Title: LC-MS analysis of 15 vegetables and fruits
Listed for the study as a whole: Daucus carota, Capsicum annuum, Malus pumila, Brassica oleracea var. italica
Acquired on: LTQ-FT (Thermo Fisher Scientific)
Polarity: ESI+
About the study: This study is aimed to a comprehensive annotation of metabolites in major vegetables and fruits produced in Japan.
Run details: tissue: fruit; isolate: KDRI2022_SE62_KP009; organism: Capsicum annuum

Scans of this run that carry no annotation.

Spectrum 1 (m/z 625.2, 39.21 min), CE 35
317.1 | 25
463.1 | 6
479.1 | 100

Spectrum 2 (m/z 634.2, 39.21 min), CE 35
299.2 | 4
343.1 | 35
428.2 | 6
472.1 | 100
505.1 | 4

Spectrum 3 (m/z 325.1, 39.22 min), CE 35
191.0 | 14
268.2 | 33
269.2 | 8
307.1 | 100

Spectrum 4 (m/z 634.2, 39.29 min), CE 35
343.1 | 36
428.2 | 5
472.1 | 100

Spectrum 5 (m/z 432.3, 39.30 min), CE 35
149.0 | 6
189.0 | 8
207.0 | 100
224.8 | 54
368.5 | 18
369.2 | 11
386.8 | 75
414.5 | 11
415.3 | 46

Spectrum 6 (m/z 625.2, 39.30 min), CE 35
317.1 | 27
463.2 | 7
479.1 | 100

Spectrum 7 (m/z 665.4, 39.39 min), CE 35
279.2 | 100
645.9 | 5
647.2 | 7

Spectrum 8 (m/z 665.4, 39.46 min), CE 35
279.1 | 100
485.4 | 5
535.4 | 7
583.9 | 4
615.4 | 5
647.2 | 6
651.8 | 4

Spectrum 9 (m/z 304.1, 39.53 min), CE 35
286.1 | 100

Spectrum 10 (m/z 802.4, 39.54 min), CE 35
358.2 | 4
445.2 | 5
530.3 | 7
540.3 | 30
558.1 | 100

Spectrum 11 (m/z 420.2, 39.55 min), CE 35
273.1 | 100
291.1 | 13
345.3 | 6

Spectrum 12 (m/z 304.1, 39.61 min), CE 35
286.0 | 100

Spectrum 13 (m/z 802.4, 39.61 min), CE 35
358.2 | 6
445.1 | 5
522.2 | 4
530.2 | 7
540.2 | 32
558.2 | 100

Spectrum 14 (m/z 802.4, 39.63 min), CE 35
445.2 | 6
530.2 | 10
540.2 | 31
541.2 | 19
558.2 | 100
559.2 | 42

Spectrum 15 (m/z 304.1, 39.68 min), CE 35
286.1 | 100

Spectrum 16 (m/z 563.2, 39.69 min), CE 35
199.0 | 10
231.1 | 23
331.1 | 13
369.3 | 13
383.0 | 22
385.2 | 100
401.1 | 73
527.1 | 23
544.3 | 37
545.3 | 44

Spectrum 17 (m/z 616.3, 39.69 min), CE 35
344.5 | 15
383.3 | 25
385.0 | 20
401.0 | 100
454.2 | 14
543.3 | 14
562.4 | 25
563.1 | 22
580.2 | 12
598.3 | 21

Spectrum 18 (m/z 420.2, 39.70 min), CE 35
179.0 | 5
273.1 | 100
291.0 | 20
345.1 | 6

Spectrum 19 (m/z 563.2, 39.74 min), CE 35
166.9 | 10
231.1 | 20
369.2 | 15
383.1 | 20
384.6 | 13
385.3 | 100
401.0 | 77
527.2 | 16
544.3 | 27
545.1 | 38

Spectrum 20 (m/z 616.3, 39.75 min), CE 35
249.1 | 12
383.1 | 47
385.2 | 36
401.0 | 100
418.7 | 18
540.4 | 10
543.8 | 13
563.0 | 54
597.5 | 21
598.5 | 15

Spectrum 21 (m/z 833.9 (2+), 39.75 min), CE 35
415.2 | 25
601.2 | 25
748.0 | 11
759.4 | 23
768.3 | 43
937.3 | 12
1066.4 | 42
1217.5 | 15
1252.4 | 100
1309.4 | 41

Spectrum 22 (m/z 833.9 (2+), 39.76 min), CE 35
415.2 | 28
601.3 | 33
759.6 | 19
768.6 | 59
1066.4 | 48
1067.5 | 18
1252.4 | 100
1253.4 | 55
1309.4 | 42
1310.5 | 25

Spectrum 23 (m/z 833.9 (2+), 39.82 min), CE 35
415.2 | 24
601.3 | 29
759.3 | 12
768.3 | 36
816.0 | 15
937.4 | 12
1066.4 | 52
1217.5 | 15
1252.4 | 100
1309.5 | 47

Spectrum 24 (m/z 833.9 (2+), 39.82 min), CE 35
415.3 | 31
601.2 | 28
748.0 | 18
768.3 | 41
768.9 | 18
1066.4 | 47
1252.4 | 100
1253.4 | 56
1309.5 | 42
1310.5 | 18

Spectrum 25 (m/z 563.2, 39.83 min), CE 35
167.1 | 9
231.0 | 18
353.3 | 9
369.1 | 10
383.2 | 23
385.2 | 100
401.0 | 57
527.3 | 10
544.2 | 20
545.1 | 42

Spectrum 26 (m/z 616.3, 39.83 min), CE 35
383.2 | 16
385.2 | 35
401.1 | 100
402.9 | 9
415.4 | 9
418.7 | 9
562.9 | 54
598.1 | 13
599.4 | 7
607.1 | 8

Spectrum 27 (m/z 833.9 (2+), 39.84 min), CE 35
415.3 | 39
601.3 | 39
759.7 | 27
768.5 | 68
1066.4 | 54
1067.4 | 23
1252.4 | 100
1253.4 | 60
1309.4 | 43
1310.5 | 33

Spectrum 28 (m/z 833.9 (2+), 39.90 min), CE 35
415.3 | 24
601.3 | 25
747.9 | 10
759.5 | 17
768.3 | 43
937.4 | 10
1066.4 | 46
1217.4 | 17
1252.4 | 100
1309.5 | 46

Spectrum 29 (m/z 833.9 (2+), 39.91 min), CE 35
415.2 | 35
601.2 | 32
759.5 | 20
768.5 | 65
816.2 | 17
1066.4 | 48
1252.4 | 100
1253.5 | 50
1309.5 | 41
1310.6 | 20

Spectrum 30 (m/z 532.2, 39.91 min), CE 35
496.2 | 5
514.2 | 100
